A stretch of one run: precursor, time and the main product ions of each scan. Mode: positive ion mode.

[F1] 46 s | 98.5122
mz=77.9978 y=8
mz=87.0040 y=100
mz=88.0039 y=4
mz=96.0096 y=40
mz=97.0094 y=5

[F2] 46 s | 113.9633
mz=86.6170 y=20
mz=90.9454 y=18
mz=96.9740 y=20
mz=110.5137 y=30
mz=113.9637 y=100

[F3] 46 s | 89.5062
mz=78.4968 y=41
mz=79.0172 y=53
mz=87.0038 y=100

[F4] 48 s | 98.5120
mz=98.0674 y=62
mz=98.0950 y=100

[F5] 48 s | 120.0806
mz=84.9599 y=29
mz=91.0591 y=19
mz=97.0327 y=30
mz=113.9620 y=24
mz=120.0823 y=100

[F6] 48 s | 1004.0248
mz=84.0790 y=19
mz=158.0937 y=15
mz=252.1544 y=20
mz=253.1149 y=12
mz=323.9438 y=21
mz=341.9808 y=9
mz=430.6510 y=8
mz=528.6760 y=8
mz=583.9185 y=10
mz=597.9125 y=12
mz=598.1166 y=11
mz=601.0420 y=13
mz=601.9049 y=8
mz=611.9393 y=9
mz=630.9531 y=13
mz=636.9894 y=17
mz=677.9759 y=6
mz=681.7441 y=9
mz=699.3478 y=12
mz=765.7395 y=9
mz=781.4916 y=8
mz=808.1334 y=7
mz=882.8000 y=8
mz=894.6879 y=10
mz=905.1057 y=7
mz=917.8830 y=9
mz=922.0163 y=12
mz=923.0093 y=10
mz=943.7673 y=10
mz=943.9897 y=100
mz=944.1653 y=13
mz=945.0098 y=12
mz=945.9948 y=17
mz=946.7743 y=9
mz=948.9653 y=8
mz=958.9916 y=10

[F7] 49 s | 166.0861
mz=93.0714 y=34
mz=119.0707 y=29
mz=120.0784 y=97
mz=121.0990 y=25
mz=124.0877 y=38
mz=125.9841 y=31
mz=126.0597 y=25
mz=127.9527 y=21
mz=143.9960 y=23
mz=148.0143 y=23
mz=149.0439 y=25
mz=149.0803 y=28
mz=154.9723 y=38
mz=166.0885 y=100

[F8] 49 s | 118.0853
mz=110.0072 y=17
mz=118.0852 y=100

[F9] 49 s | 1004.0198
mz=80.9461 y=21
mz=84.0807 y=13
mz=263.9269 y=9
mz=356.8355 y=10
mz=414.6558 y=11
mz=442.9814 y=22
mz=461.8979 y=19
mz=495.0705 y=10
mz=531.1008 y=14
mz=593.7778 y=12
mz=671.5723 y=11
mz=674.6204 y=13
mz=694.7341 y=13
mz=759.9685 y=9
mz=768.7784 y=5
mz=770.2287 y=6
mz=789.9941 y=8
mz=790.9052 y=11
mz=801.7485 y=11
mz=808.0028 y=12
mz=839.8004 y=18
mz=850.6075 y=12
mz=872.0297 y=16
mz=922.0067 y=10
mz=922.8758 y=6
mz=943.2109 y=11
mz=943.9863 y=100
mz=944.1147 y=5
mz=944.9951 y=29
mz=945.7707 y=13
mz=945.9880 y=18
mz=946.0193 y=11
mz=948.4135 y=6
mz=950.5758 y=13
mz=973.8655 y=11
mz=976.7896 y=12

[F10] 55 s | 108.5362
mz=97.9906 y=41
mz=98.5135 y=100
mz=100.5236 y=53

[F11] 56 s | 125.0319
mz=81.0123 y=100
mz=82.0768 y=98
mz=102.9679 y=66
mz=107.0623 y=89
mz=108.0395 y=95
mz=125.0329 y=82

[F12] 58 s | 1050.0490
mz=124.0461 y=21
mz=125.0331 y=21
mz=125.0685 y=22
mz=128.0787 y=18
mz=129.0502 y=100
mz=131.1020 y=10
mz=171.8372 y=19
mz=377.9266 y=11
mz=411.0289 y=15
mz=451.9761 y=18
mz=531.5271 y=14
mz=558.1591 y=10
mz=612.8590 y=14
mz=677.9705 y=17
mz=682.9485 y=20
mz=696.9314 y=11
mz=783.5654 y=14
mz=789.9944 y=12
mz=800.2522 y=14
mz=823.5370 y=15
mz=829.9673 y=10
mz=841.6682 y=9
mz=873.8448 y=9
mz=875.5851 y=10
mz=876.5795 y=9
mz=890.9455 y=9
mz=898.2944 y=13
mz=922.0063 y=38
mz=922.9867 y=15
mz=924.0057 y=8
mz=943.9835 y=24
mz=1004.9918 y=13
mz=1005.8868 y=13
mz=1012.9921 y=13
mz=1013.9477 y=8
mz=1025.3862 y=21

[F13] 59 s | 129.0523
mz=84.0789 y=42
mz=101.0185 y=39
mz=102.0902 y=42
mz=126.0485 y=39
mz=129.0506 y=100

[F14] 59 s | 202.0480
mz=89.0575 y=36
mz=96.9621 y=25
mz=116.9286 y=32
mz=121.0441 y=42
mz=124.9973 y=20
mz=129.9618 y=31
mz=132.9062 y=34
mz=143.0670 y=38
mz=156.9883 y=31
mz=159.9788 y=30
mz=162.0042 y=32
mz=164.1670 y=6
mz=167.0732 y=37
mz=177.9756 y=21
mz=180.0181 y=23
mz=184.1328 y=33
mz=185.0781 y=24
mz=186.0231 y=31
mz=187.0956 y=34
mz=202.0480 y=100

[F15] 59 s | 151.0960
mz=80.9443 y=100
mz=89.0594 y=74
mz=91.0515 y=32
mz=103.0506 y=9
mz=105.0723 y=82
mz=107.0890 y=62
mz=110.0072 y=68
mz=116.9651 y=63
mz=117.0963 y=82
mz=128.0179 y=81
mz=146.0305 y=51

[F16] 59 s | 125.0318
mz=81.0337 y=100
mz=105.9319 y=55
mz=107.0705 y=55
mz=108.0457 y=86
mz=125.0300 y=49

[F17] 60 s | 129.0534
mz=84.0789 y=20
mz=86.0978 y=33
mz=88.0193 y=25
mz=102.0897 y=29
mz=111.0605 y=5
mz=112.0746 y=34
mz=113.0554 y=4
mz=114.0255 y=37
mz=129.0529 y=100

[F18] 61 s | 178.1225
mz=95.9313 y=29
mz=101.0584 y=61
mz=102.9678 y=61
mz=112.9476 y=28
mz=115.9782 y=37
mz=119.0479 y=52
mz=119.0923 y=11
mz=121.0550 y=56
mz=131.9979 y=19
mz=133.0873 y=34
mz=137.9981 y=49
mz=141.9610 y=33
mz=143.9957 y=44
mz=150.0130 y=36
mz=158.9620 y=45
mz=159.9712 y=39
mz=161.1475 y=41
mz=162.0446 y=54
mz=178.1202 y=100

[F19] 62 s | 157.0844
mz=87.9690 y=22
mz=106.9903 y=27
mz=111.1170 y=21
mz=112.9666 y=23
mz=116.9823 y=22
mz=129.1020 y=24
mz=139.1115 y=34
mz=139.1377 y=15
mz=157.0850 y=100

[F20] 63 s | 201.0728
mz=115.9782 y=22
mz=127.0951 y=25
mz=128.9552 y=24
mz=129.9594 y=23
mz=131.0267 y=19
mz=139.0767 y=28
mz=141.0600 y=5
mz=141.9373 y=21
mz=142.0865 y=18
mz=143.0954 y=21
mz=146.9640 y=17
mz=153.9592 y=18
mz=158.9645 y=25
mz=159.9636 y=18
mz=160.9683 y=29
mz=176.9665 y=25
mz=178.9793 y=30
mz=201.0718 y=100

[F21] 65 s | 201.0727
mz=86.0941 y=81
mz=107.9506 y=29
mz=115.9742 y=83
mz=117.9324 y=40
mz=128.9484 y=40
mz=131.9728 y=47
mz=143.9981 y=40
mz=146.0953 y=31
mz=146.9544 y=31
mz=153.9568 y=42
mz=159.9686 y=26
mz=166.9832 y=27
mz=172.0951 y=35
mz=177.9738 y=45
mz=180.0154 y=39
mz=182.9854 y=42
mz=201.0719 y=100

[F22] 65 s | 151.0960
mz=89.0575 y=41
mz=95.0610 y=29
mz=117.0876 y=33
mz=123.0887 y=38
mz=129.9912 y=22
mz=135.0114 y=25
mz=136.1038 y=22
mz=146.0319 y=37
mz=151.0981 y=100

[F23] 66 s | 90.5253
mz=79.0154 y=100
mz=88.0241 y=58
mz=88.0399 y=9

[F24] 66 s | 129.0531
mz=102.0922 y=91
mz=111.0416 y=61
mz=111.1045 y=59
mz=126.0529 y=100
mz=127.0346 y=91
mz=129.0547 y=84

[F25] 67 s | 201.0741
mz=89.0594 y=100
mz=125.0528 y=81
mz=135.9485 y=79
mz=140.0679 y=64
mz=146.9616 y=74
mz=156.1152 y=82
mz=158.9621 y=57
mz=159.0448 y=100
mz=159.9662 y=75
mz=161.0189 y=88
mz=176.9745 y=65
mz=177.9775 y=75
mz=183.1522 y=69
mz=185.1051 y=78
mz=192.9735 y=14
mz=193.0895 y=25
mz=193.1116 y=71

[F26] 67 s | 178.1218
mz=76.1075 y=45
mz=102.9799 y=48
mz=115.9804 y=39
mz=119.0446 y=36
mz=122.0171 y=36
mz=143.9957 y=35
mz=150.0177 y=32
mz=161.0037 y=33
mz=161.0617 y=36
mz=161.0996 y=39
mz=178.1196 y=100

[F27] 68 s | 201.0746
mz=84.9360 y=49
mz=85.9134 y=50
mz=96.0560 y=57
mz=141.9421 y=45
mz=144.0029 y=44
mz=147.1183 y=35
mz=157.9861 y=36
mz=162.0092 y=61
mz=167.9660 y=56
mz=176.0792 y=44
mz=177.9835 y=51
mz=180.0208 y=57
mz=201.0726 y=100

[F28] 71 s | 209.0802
mz=83.0178 y=70
mz=99.0798 y=100
mz=143.9958 y=95
mz=149.0682 y=66
mz=150.0674 y=92
mz=155.0837 y=83
mz=190.9959 y=95

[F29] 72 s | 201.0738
mz=95.0455 y=31
mz=124.0368 y=29
mz=125.9637 y=38
mz=128.9440 y=33
mz=131.9729 y=69
mz=132.9452 y=26
mz=134.9121 y=15
mz=140.0750 y=35
mz=141.9564 y=38
mz=144.9659 y=28
mz=153.9569 y=19
mz=159.9662 y=23
mz=169.9453 y=19
mz=170.0153 y=30
mz=177.9836 y=91
mz=180.0182 y=22
mz=201.0710 y=100

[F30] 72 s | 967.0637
mz=157.0804 y=49
mz=341.9107 y=22
mz=362.9295 y=20
mz=396.9452 y=33
mz=428.9157 y=31
mz=451.1691 y=26
mz=488.0146 y=42
mz=493.0204 y=41
mz=510.9507 y=30
mz=523.8599 y=27
mz=566.9283 y=26
mz=571.9424 y=27
mz=572.1088 y=33
mz=677.9898 y=48
mz=713.6131 y=27
mz=725.5952 y=30
mz=735.1633 y=28
mz=750.0384 y=23
mz=759.5302 y=27
mz=767.7315 y=22
mz=787.4261 y=41
mz=790.0053 y=20
mz=818.5073 y=22
mz=831.9382 y=26
mz=838.8387 y=21
mz=863.1590 y=45
mz=876.8381 y=25
mz=903.1385 y=30
mz=906.9899 y=31
mz=922.0038 y=100
mz=922.1030 y=34
mz=922.9902 y=31
mz=924.0095 y=21
mz=933.8872 y=23
mz=941.4596 y=34
mz=950.0059 y=41

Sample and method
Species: Homo sapiens
Instrument: maXis
This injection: material: skin swab, Armpit; time: week 5; method: C18 positive ESI, maXis Q-TOF; treatment: common beauty products applied; clinical group: healthy
Dataset: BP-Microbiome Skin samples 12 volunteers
